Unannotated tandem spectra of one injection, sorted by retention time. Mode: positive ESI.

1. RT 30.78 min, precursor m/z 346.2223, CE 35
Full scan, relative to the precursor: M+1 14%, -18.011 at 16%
'337.7222' '6' / '328.9380' '4' / '328.2098' '42' / '310.2173' '8' / '305.0981' '9' / '303.2816' '5' / '302.0142' '6' / '301.0522' '100' / '283.0696' '98' / '281.7896' '4' / '275.2015' '5' / '268.9535' '5' / '265.2249' '14' / '255.1559' '5' / '252.3134' '5' / '243.0223' '17' / '226.2108' '6' / '225.1344' '4' / '221.0575' '14' / '219.2582' '5' / '209.0980' '5' / '205.2260' '11' / '189.1556' '5' / '169.2184' '8' / '141.0690' '8' / '139.1358' '7' / '123.1019' '9' / '107.1229' '4'

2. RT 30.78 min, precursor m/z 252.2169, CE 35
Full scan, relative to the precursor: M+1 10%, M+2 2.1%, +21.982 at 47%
'243.1378' '3' / '235.2753' '4' / '234.0920' '19' / '228.9398' '2' / '223.7852' '5' / '211.1382' '8' / '207.1004' '100' / '168.0784' '2' / '164.2038' '2' / '154.0746' '2' / '124.0172' '3'

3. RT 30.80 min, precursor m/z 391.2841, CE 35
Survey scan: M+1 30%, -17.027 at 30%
'374.1339' '4' / '373.1424' '11' / '372.0510' '7' / '350.0784' '3' / '348.9969' '4' / '347.0995' '9' / '346.1766' '6' / '345.0202' '24' / '343.8663' '4' / '329.1511' '4' / '328.0818' '9' / '327.1007' '25' / '309.1942' '7' / '299.0391' '5' / '297.9463' '6' / '296.9114' '4' / '279.9384' '4' / '278.9057' '41' / '269.1900' '3' / '267.0737' '2' / '209.0948' '2' / '167.0017' '23' / '151.0991' '3' / '149.9947' '5' / '149.0297' '100' / '127.1576' '2'

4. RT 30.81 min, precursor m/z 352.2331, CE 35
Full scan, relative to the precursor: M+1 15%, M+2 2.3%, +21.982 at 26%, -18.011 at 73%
'343.3543' '8' / '337.0308' '12' / '335.0239' '28' / '334.0410' '100' / '328.8325' '4' / '316.3191' '13' / '310.9967' '40' / '308.0481' '8' / '306.9033' '16' / '306.2386' '17' / '297.8427' '6' / '293.8492' '4' / '289.0706' '85' / '278.1461' '9' / '275.8229' '5' / '271.0055' '10' / '262.2203' '4' / '254.9883' '17' / '231.1064' '7' / '179.1612' '7' / '175.1020' '4' / '155.1439' '6' / '131.0721' '14' / '125.0388' '5' / '123.0454' '16' / '115.0646' '5' / '113.0744' '28' / '111.1469' '8'

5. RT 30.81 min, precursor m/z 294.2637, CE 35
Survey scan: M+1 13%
'277.1809' '3' / '276.1683' '11' / '252.9710' '2' / '249.0752' '100' / '230.9221' '7'

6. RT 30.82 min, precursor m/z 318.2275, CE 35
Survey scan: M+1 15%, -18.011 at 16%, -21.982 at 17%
'300.9956' '17' / '300.1365' '19' / '294.8876' '11' / '290.3549' '3' / '284.0758' '3' / '283.1700' '4' / '279.9524' '3' / '276.9788' '24' / '273.1133' '76' / '259.1464' '2' / '256.0280' '3' / '255.0718' '100' / '253.9432' '6' / '237.1023' '24' / '214.8537' '25' / '198.9003' '3' / '195.1811' '5' / '179.7962' '3' / '179.0801' '5' / '155.0539' '3' / '149.0237' '5' / '141.0429' '3' / '137.1310' '13' / '125.1177' '4' / '123.0294' '14' / '120.8963' '4' / '114.9066' '2' / '109.1454' '3'

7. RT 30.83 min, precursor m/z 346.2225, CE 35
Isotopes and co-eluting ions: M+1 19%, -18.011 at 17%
'337.0972' '14' / '329.1552' '5' / '328.1697' '41' / '318.3067' '5' / '305.0924' '4' / '301.9272' '5' / '301.0297' '90' / '300.2047' '4' / '287.0927' '8' / '283.0927' '100' / '265.2099' '40' / '257.0900' '3' / '246.8584' '4' / '241.1646' '4' / '237.1082' '9' / '223.0528' '12' / '208.8394' '2' / '201.0404' '4' / '182.9917' '17' / '182.0706' '4' / '157.1148' '7' / '154.9055' '6' / '141.1583' '4' / '139.1027' '6' / '137.0703' '5' / '129.1573' '4' / '124.9953' '7' / '122.9785' '6'

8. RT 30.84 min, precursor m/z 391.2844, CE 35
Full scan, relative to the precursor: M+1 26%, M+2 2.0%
'375.0092' '2' / '374.0743' '7' / '372.9330' '11' / '371.7841' '7' / '354.3696' '3' / '349.9727' '2' / '348.9139' '3' / '347.0622' '8' / '346.0878' '4' / '345.0693' '13' / '344.4032' '5' / '329.1378' '6' / '328.0125' '6' / '326.9014' '25' / '311.1538' '2' / '310.1374' '3' / '309.1309' '7' / '298.8574' '9' / '297.9220' '5' / '280.0523' '3' / '279.0097' '28' / '260.8600' '7' / '260.0183' '9' / '167.0121' '25' / '155.1685' '2' / '149.9591' '5' / '149.0095' '100'

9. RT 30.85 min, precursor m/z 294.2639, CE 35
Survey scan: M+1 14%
'277.2251' '2' / '276.0797' '7' / '253.0364' '2' / '249.0718' '100' / '230.9557' '6' / '101.0132' '2'

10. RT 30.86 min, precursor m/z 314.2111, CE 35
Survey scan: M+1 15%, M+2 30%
'297.0252' '4' / '295.9598' '100' / '286.1668' '7' / '278.3260' '2' / '272.9136' '42' / '272.1127' '6' / '270.7394' '6' / '269.1126' '55' / '256.0861' '3' / '253.0728' '2' / '251.1995' '8' / '223.7925' '3' / '209.0745' '3' / '157.0571' '2' / '122.9636' '4' / '96.0712' '85'

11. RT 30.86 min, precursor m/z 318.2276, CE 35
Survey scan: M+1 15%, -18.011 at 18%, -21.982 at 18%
'309.2890' '7' / '306.9556' '7' / '303.2684' '5' / '301.0400' '29' / '300.0118' '47' / '297.8878' '6' / '282.7454' '7' / '277.9845' '8' / '276.8924' '20' / '275.1901' '4' / '273.1488' '64' / '255.1404' '100' / '244.2847' '6' / '243.0820' '5' / '240.9592' '3' / '238.2061' '3' / '237.2131' '18' / '230.1426' '3' / '215.0856' '27' / '197.0184' '9' / '195.1377' '3' / '179.0182' '18' / '169.2048' '4' / '137.0488' '23' / '122.9626' '12' / '106.9888' '4' / '97.1227' '17' / '94.9288' '6'

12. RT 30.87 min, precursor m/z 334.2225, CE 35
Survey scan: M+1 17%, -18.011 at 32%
'316.7794' '13' / '316.0508' '53' / '311.7101' '6' / '293.0674' '20' / '292.0197' '7' / '288.8681' '64' / '271.1182' '100' / '270.0812' '23' / '253.1089' '21' / '250.0158' '6' / '240.1812' '9' / '237.2667' '7' / '235.0807' '6' / '231.0100' '6' / '227.0100' '6' / '194.2164' '9' / '187.2218' '16' / '183.2260' '6' / '171.0605' '12' / '165.2145' '7' / '156.9576' '9' / '151.1272' '5' / '138.8877' '6' / '123.1107' '20' / '113.1153' '30' / '109.1449' '8' / '100.9512' '8' / '99.0030' '8'

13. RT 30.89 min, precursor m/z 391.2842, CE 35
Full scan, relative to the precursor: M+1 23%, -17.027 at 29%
'374.2139' '4' / '373.0647' '9' / '372.1641' '6' / '354.9331' '3' / '349.0947' '2' / '347.1636' '7' / '346.0431' '9' / '345.0534' '10' / '329.1688' '6' / '328.2682' '8' / '327.0735' '16' / '326.3181' '5' / '311.2043' '3' / '310.1317' '3' / '309.0322' '7' / '299.1044' '7' / '298.1229' '8' / '296.9420' '3' / '287.2006' '2' / '280.2049' '3' / '278.9951' '30' / '260.7170' '12' / '255.2583' '3' / '227.1898' '2' / '214.7681' '3' / '167.0078' '20' / '150.0904' '4' / '149.0849' '100'

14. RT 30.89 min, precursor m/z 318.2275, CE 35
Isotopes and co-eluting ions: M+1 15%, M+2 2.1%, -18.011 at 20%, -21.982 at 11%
'306.1592' '4' / '301.1488' '15' / '300.0623' '17' / '296.8074' '3' / '295.0529' '7' / '283.2212' '3' / '277.2938' '3' / '275.1137' '5' / '273.0739' '100' / '268.8905' '2' / '255.0483' '76' / '237.0704' '7' / '227.2127' '2' / '225.8090' '3' / '214.9363' '27' / '211.1574' '2' / '206.1708' '3' / '195.0683' '3' / '181.1081' '7' / '179.1947' '14' / '159.0190' '8' / '157.1409' '4' / '141.1450' '13' / '139.1815' '2' / '137.0286' '24' / '113.0771' '7' / '101.0738' '2' / '97.0919' '4'

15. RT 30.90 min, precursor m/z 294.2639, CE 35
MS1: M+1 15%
'276.9240' '3' / '276.0671' '4' / '252.9623' '4' / '249.0867' '100' / '230.9279' '6'

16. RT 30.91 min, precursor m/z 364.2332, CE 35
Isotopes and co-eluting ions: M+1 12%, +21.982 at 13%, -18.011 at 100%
'346.7968' '15' / '346.0631' '51' / '340.9971' '12' / '336.1761' '9' / '333.0976' '8' / '323.7224' '8' / '322.0397' '5' / '320.0147' '9' / '319.0787' '95' / '318.2146' '18' / '300.9221' '100' / '282.9592' '14' / '261.1288' '18' / '257.0494' '10' / '251.2033' '13' / '242.9027' '6' / '241.0352' '9' / '233.1812' '5' / '226.9141' '16' / '199.2424' '8' / '195.2306' '27' / '183.1542' '15' / '155.1399' '10' / '150.9255' '11' / '143.1369' '6' / '138.9322' '12' / '123.0948' '39' / '115.1023' '17'

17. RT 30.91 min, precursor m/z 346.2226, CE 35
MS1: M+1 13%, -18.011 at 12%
'329.0239' '9' / '328.1665' '60' / '317.8130' '7' / '310.8477' '3' / '309.9053' '4' / '304.9659' '4' / '301.2184' '90' / '300.2517' '18' / '288.2158' '5' / '286.1449' '6' / '283.1551' '100' / '279.2764' '3' / '274.9917' '9' / '255.1181' '6' / '240.9356' '23' / '239.0765' '3' / '233.0597' '3' / '232.0793' '6' / '231.1004' '7' / '227.1918' '5' / '225.1080' '5' / '223.0747' '15' / '195.2045' '6' / '188.0681' '5' / '155.1616' '10' / '137.1758' '3' / '115.1106' '4' / '111.1148' '3'

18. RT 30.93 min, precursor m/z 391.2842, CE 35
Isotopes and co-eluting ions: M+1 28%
'374.0038' '2' / '373.1150' '9' / '372.0503' '8' / '355.1348' '4' / '353.9174' '2' / '349.8509' '3' / '346.9602' '7' / '345.9674' '2' / '344.9238' '11' / '343.7964' '3' / '329.0833' '4' / '328.1698' '4' / '327.0601' '24' / '326.2860' '3' / '309.1978' '10' / '299.0738' '8' / '298.1537' '6' / '297.2293' '4' / '291.1549' '2' / '279.9393' '4' / '278.9087' '33' / '260.9521' '4' / '260.2371' '15' / '183.1539' '2' / '167.0284' '24' / '150.0521' '8' / '149.0382' '100' / '123.1586' '3'

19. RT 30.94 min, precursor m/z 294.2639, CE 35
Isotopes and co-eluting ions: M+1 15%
'276.1937' '10' / '253.9332' '3' / '252.9604' '4' / '249.0514' '100' / '123.1265' '3'

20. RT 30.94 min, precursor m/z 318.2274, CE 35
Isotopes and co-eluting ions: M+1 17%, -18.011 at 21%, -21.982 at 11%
'306.9240' '5' / '301.1477' '28' / '300.2544' '51' / '298.0957' '13' / '294.9604' '9' / '282.0151' '7' / '278.1710' '6' / '276.9810' '30' / '276.0121' '8' / '273.0547' '84' / '270.8466' '4' / '269.1107' '6' / '254.9746' '100' / '253.2746' '5' / '245.9233' '9' / '237.0651' '15' / '219.0994' '5' / '215.0582' '28' / '213.1133' '14' / '195.2159' '19' / '179.1731' '9' / '171.0300' '5' / '163.1800' '10' / '159.0621' '9' / '154.9793' '11' / '141.1360' '9' / '137.1587' '31' / '97.0788' '13'

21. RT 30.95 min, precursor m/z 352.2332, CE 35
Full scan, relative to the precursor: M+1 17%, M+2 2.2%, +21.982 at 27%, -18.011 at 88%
'343.2491' '5' / '336.9213' '6' / '335.2540' '14' / '334.2846' '85' / '323.9746' '14' / '320.7173' '7' / '311.1225' '54' / '308.9708' '5' / '308.0428' '10' / '307.3419' '38' / '294.3131' '6' / '288.9941' '100' / '288.3325' '93' / '258.9349' '5' / '255.0521' '31' / '238.7510' '7' / '234.2509' '18' / '172.9493' '8' / '159.1506' '6' / '157.1716' '9' / '141.1202' '7' / '137.1372' '15' / '131.0603' '11' / '123.0870' '24' / '118.8869' '11' / '113.1155' '15' / '111.1493' '8' / '101.0748' '9'

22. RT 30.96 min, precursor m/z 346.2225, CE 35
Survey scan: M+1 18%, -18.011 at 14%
'336.8329' '7' / '329.2178' '8' / '328.1251' '48' / '318.3714' '3' / '310.2062' '6' / '305.0608' '8' / '301.2890' '17' / '297.2299' '3' / '283.2230' '100' / '272.2081' '4' / '267.0531' '12' / '265.0058' '15' / '243.0469' '4' / '241.0617' '7' / '235.0971' '3' / '230.0974' '3' / '225.1439' '8' / '223.1183' '6' / '201.2032' '7' / '194.8351' '3' / '187.1127' '8' / '183.0079' '4' / '173.0410' '5' / '167.1847' '6' / '141.1723' '6' / '138.9884' '6' / '135.0608' '3' / '108.9187' '5'

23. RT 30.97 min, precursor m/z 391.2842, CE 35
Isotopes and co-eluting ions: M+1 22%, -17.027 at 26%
'374.2316' '4' / '373.0894' '13' / '371.9436' '7' / '349.2243' '2' / '347.0790' '6' / '346.0239' '6' / '345.0310' '13' / '344.1729' '2' / '329.0152' '8' / '328.0181' '7' / '326.9728' '20' / '310.2283' '5' / '309.0503' '7' / '299.0721' '7' / '297.9383' '7' / '297.0039' '3' / '278.9260' '38' / '169.0672' '3' / '166.9236' '19' / '150.1436' '4' / '149.0336' '100'

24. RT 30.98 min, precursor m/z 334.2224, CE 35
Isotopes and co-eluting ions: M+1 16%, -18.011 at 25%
'317.2992' '19' / '316.1899' '81' / '299.0173' '14' / '292.9217' '35' / '290.9764' '14' / '288.9593' '99' / '288.0601' '46' / '286.1382' '9' / '274.2853' '10' / '271.0397' '100' / '255.0654' '9' / '252.8984' '39' / '251.8175' '7' / '230.9841' '16' / '212.1608' '7' / '210.9707' '15' / '187.2221' '8' / '183.1135' '18' / '172.9932' '10' / '170.9086' '29' / '152.9998' '16' / '151.1934' '14' / '137.1436' '7' / '135.1779' '8' / '127.0663' '9' / '113.0940' '36' / '111.1250' '15' / '104.9722' '16'

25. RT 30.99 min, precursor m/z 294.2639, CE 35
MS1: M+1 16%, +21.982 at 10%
'276.9283' '2' / '276.0818' '12' / '271.0077' '3' / '252.9569' '2' / '249.2433' '100' / '231.1570' '2'

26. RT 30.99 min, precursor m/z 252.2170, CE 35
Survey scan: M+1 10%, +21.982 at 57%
'243.9637' '3' / '234.1047' '25' / '232.0357' '8' / '228.9095' '5' / '224.2378' '6' / '217.1891' '3' / '211.1115' '9' / '208.1801' '4' / '207.1745' '100' / '196.1124' '4' / '195.2451' '3' / '193.2496' '4' / '96.9949' '2'

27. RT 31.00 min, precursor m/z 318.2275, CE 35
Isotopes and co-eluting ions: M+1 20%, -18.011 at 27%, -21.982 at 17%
'300.9165' '11' / '300.1433' '30' / '295.2729' '3' / '289.9256' '4' / '282.1371' '8' / '276.8812' '11' / '273.0082' '100' / '272.1855' '26' / '271.2830' '4' / '260.1800' '4' / '256.2400' '3' / '255.1829' '62' / '253.1219' '4' / '242.2729' '3' / '236.9641' '14' / '233.0373' '4' / '219.1416' '5' / '214.9293' '17' / '213.1787' '8' / '197.1832' '5' / '195.2150' '3' / '183.1112' '4' / '164.8849' '3' / '164.0639' '3' / '159.1344' '5' / '141.1115' '4' / '137.1337' '8' / '123.1651' '5'

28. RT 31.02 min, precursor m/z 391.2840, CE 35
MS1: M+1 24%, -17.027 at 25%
'374.2352' '5' / '373.1192' '6' / '372.1941' '10' / '355.1339' '3' / '349.1750' '3' / '347.1680' '7' / '345.9644' '4' / '345.1459' '9' / '329.1191' '7' / '328.0499' '4' / '326.9705' '20' / '325.9752' '2' / '308.9572' '7' / '299.2383' '3' / '298.2076' '9' / '296.9886' '5' / '293.3177' '2' / '285.1632' '2' / '280.0521' '3' / '279.0005' '41' / '259.8526' '5' / '169.2007' '4' / '166.8960' '21' / '150.0772' '4' / '149.0576' '100' / '123.1520' '4'

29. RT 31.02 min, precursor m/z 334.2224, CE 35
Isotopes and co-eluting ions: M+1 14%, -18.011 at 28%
'317.0907' '11' / '316.2104' '62' / '305.9667' '7' / '293.0087' '13' / '290.0382' '7' / '289.2239' '22' / '271.0023' '100' / '269.7749' '9' / '263.9918' '7' / '235.1609' '8' / '234.1722' '8' / '231.7827' '8' / '230.8256' '8' / '229.0661' '21' / '215.2408' '9' / '212.8694' '39' / '208.1083' '8' / '171.1721' '20' / '165.0727' '8' / '153.0651' '16' / '141.0112' '15' / '139.1812' '6' / '136.9861' '8' / '124.9962' '7' / '122.9750' '15' / '112.9905' '35' / '101.0536' '9' / '96.9274' '8'

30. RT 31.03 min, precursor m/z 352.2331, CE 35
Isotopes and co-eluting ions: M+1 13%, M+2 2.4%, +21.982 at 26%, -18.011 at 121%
'337.0474' '5' / '335.3337' '9' / '334.0110' '25' / '330.9940' '5' / '328.2880' '4' / '325.2214' '7' / '311.1603' '36' / '308.1881' '13' / '306.9911' '36' / '306.0710' '16' / '294.2967' '13' / '288.9650' '100' / '287.9078' '22' / '279.3169' '12' / '278.0998' '5' / '270.9480' '7' / '265.9493' '9' / '236.1881' '7' / '222.1512' '5' / '214.0013' '5' / '209.0710' '5' / '179.1763' '13' / '155.1266' '7' / '130.9796' '5' / '129.1479' '6' / '123.1348' '16' / '113.1383' '16' / '111.1287' '7'

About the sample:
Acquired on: LTQ-Orbitrap XL (Thermo Fisher Scientific)
Run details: a blank or control run
Project: Physcomitrella patens metabolite analysis using stable isotopes
